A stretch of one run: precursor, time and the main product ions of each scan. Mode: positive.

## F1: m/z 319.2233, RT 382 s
89.0565   6;
109.0614   8;
152.0742   6;
163.1467   6;
254.2603   5;
265.0958   7;
273.1875   5;
317.0938   6;
317.2060   24;
319.2221   100

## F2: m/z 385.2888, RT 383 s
101.0704   9;
153.0458   6;
155.1013   5;
166.1633   7;
227.0608   6;
255.0306   7;
261.1672   11;
319.1583   6;
347.1272   6;
385.2910   100

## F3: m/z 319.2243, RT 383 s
119.0876   4;
169.1904   4;
184.0735   4;
191.1854   3;
237.1622   5;
240.0701   2;
266.1932   2;
283.1111   3;
317.2148   26;
319.2223   100

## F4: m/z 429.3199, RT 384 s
99.0813   6;
132.1026   6;
135.1102   8;
189.1190   7;
217.1565   7;
237.1093   7;
324.3326   7;
329.1041   7;
427.3363   8;
429.3210   100

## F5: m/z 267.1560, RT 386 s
97.0697   57;
183.0970   20;
203.1758   18;
227.0173   9;
245.0419   19;
263.2009   20;
265.2001   17;
265.2455   25;
267.1567   100

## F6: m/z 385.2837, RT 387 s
139.0708   12;
151.0735   8;
181.1175   12;
209.0466   13;
255.1517   10;
275.0529   8;
312.1870   16;
345.1729   9;
351.1557   15;
385.2874   100

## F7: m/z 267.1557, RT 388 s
109.1016   13;
153.1289   23;
167.0721   18;
249.1867   25;
267.1563   100

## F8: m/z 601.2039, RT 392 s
199.1037   4;
233.0760   7;
307.1549   3;
317.1763   4;
381.0868   10;
382.0934   4;
479.1751   6;
599.3404   6;
599.3864   4;
601.2014   100

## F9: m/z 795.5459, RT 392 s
184.0746   4;
199.0697   4;
327.2246   4;
435.3156   4;
439.3634   4;
792.4562   9;
793.3994   4;
793.4481   11;
793.4926   4;
795.5369   100

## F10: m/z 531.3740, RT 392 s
167.1369   45;
177.1688   42;
181.0847   54;
183.1312   36;
265.0980   35;
371.2425   36;
433.2629   42;
450.3501   36;
452.3350   33;
529.3477   100

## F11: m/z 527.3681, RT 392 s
91.0557   31;
161.1458   33;
163.1507   33;
187.1497   100;
189.1632   31;
203.1750   27;
245.1433   31;
509.4130   40;
525.3561   40;
527.3640   37

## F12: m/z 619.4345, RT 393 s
96.0543   3;
126.0984   3;
253.1751   3;
292.9222   2;
313.1786   3;
519.9875   3;
540.0120   3;
617.2955   4;
617.3638   3;
619.4381   100

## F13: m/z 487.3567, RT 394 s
97.0663   10;
163.1100   9;
191.1463   9;
281.1791   9;
297.2363   10;
345.1988   10;
445.3545   11;
453.3472   10;
485.3175   17;
487.3573   100

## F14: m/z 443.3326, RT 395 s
102.0666   8;
111.0403   8;
161.0806   14;
165.0901   8;
243.0966   8;
323.2362   8;
361.1612   10;
369.2688   9;
441.3023   9;
443.3376   100

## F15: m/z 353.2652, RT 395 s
147.1131   60;
221.0842   58;
247.1279   57;
262.2330   41;
317.2946   73;
325.1729   50;
331.3170   100;
333.1956   55;
335.3019   55;
351.2084   43

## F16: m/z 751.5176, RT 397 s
157.1073   3;
268.1366   2;
409.3192   3;
535.3249   2;
635.2737   3;
717.3780   3;
747.4328   2;
748.4182   4;
749.4102   5;
751.5150   100

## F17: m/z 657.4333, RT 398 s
126.1311   55;
189.1143   60;
227.1351   100;
300.1783   56;
417.3067   54;
451.3214   74;
469.3346   63;
623.4098   56;
639.4302   72;
641.4963   75

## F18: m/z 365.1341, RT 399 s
101.0553   6;
120.0887   4;
227.1264   4;
243.0995   4;
265.1400   5;
338.2351   4;
347.2271   3;
349.2921   4;
363.2392   5;
365.1337   100

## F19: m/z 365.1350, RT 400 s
99.0717   7;
124.0426   5;
175.0694   4;
229.2130   7;
241.1955   5;
346.2942   4;
361.2416   6;
363.2172   8;
363.2503   7;
365.1361   100

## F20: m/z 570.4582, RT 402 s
133.0859   29;
181.1890   18;
216.9778   24;
281.1390   27;
385.2086   20;
553.4268   35;
554.4390   25;
567.3658   26;
568.3584   34;
570.4501   100

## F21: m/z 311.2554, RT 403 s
99.0797   10;
233.1922   9;
237.1038   7;
293.1785   7;
293.2490   30;
295.1346   12;
307.1191   6;
309.2158   9;
309.2792   11;
311.2541   100

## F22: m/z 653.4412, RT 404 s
109.0657   9;
167.1011   6;
236.0907   7;
337.1010   9;
351.1502   6;
426.3063   8;
451.7118   7;
483.3650   16;
650.4216   10;
653.4317   100

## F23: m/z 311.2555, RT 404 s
93.0673   15;
172.0858   10;
181.0848   12;
183.1735   12;
195.1261   10;
197.1506   26;
231.1734   11;
271.1641   12;
309.1644   27;
311.2510   100

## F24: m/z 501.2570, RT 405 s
121.1017   18;
219.1744   11;
245.0768   11;
317.1739   11;
325.1941   19;
427.1853   13;
455.3586   12;
499.2985   13;
499.3807   20;
501.2579   100

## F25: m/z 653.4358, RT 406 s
145.1036   12;
184.0740   24;
215.1427   10;
239.1470   17;
298.1245   10;
325.1992   16;
337.1012   15;
483.3752   10;
651.3997   25;
653.4388   100

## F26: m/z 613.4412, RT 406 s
109.1000   70;
111.0839   56;
137.1329   100;
165.1301   53;
189.1284   72;
215.1382   61;
325.1998   90;
425.3440   56;
537.3488   54;
611.4199   53

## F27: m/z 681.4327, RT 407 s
167.1090   2;
247.0896   3;
268.1751   2;
374.1955   3;
445.2407   4;
493.3243   4;
665.4573   4;
678.4830   4;
679.4080   5;
681.4352   100

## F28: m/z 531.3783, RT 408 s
109.1003   7;
175.0756   8;
181.0835   6;
205.1639   6;
313.1731   7;
387.3040   6;
452.3237   8;
475.1680   7;
529.3574   18;
531.3843   100

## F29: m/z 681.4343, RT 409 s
295.1751   4;
351.2105   3;
445.2399   3;
493.3221   6;
494.3315   3;
678.4096   3;
678.5012   5;
679.4279   4;
679.4729   5;
681.4299   100

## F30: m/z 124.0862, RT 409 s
123.0901   5;
124.0860   100

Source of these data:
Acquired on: maXis
Run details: run type: blank
Data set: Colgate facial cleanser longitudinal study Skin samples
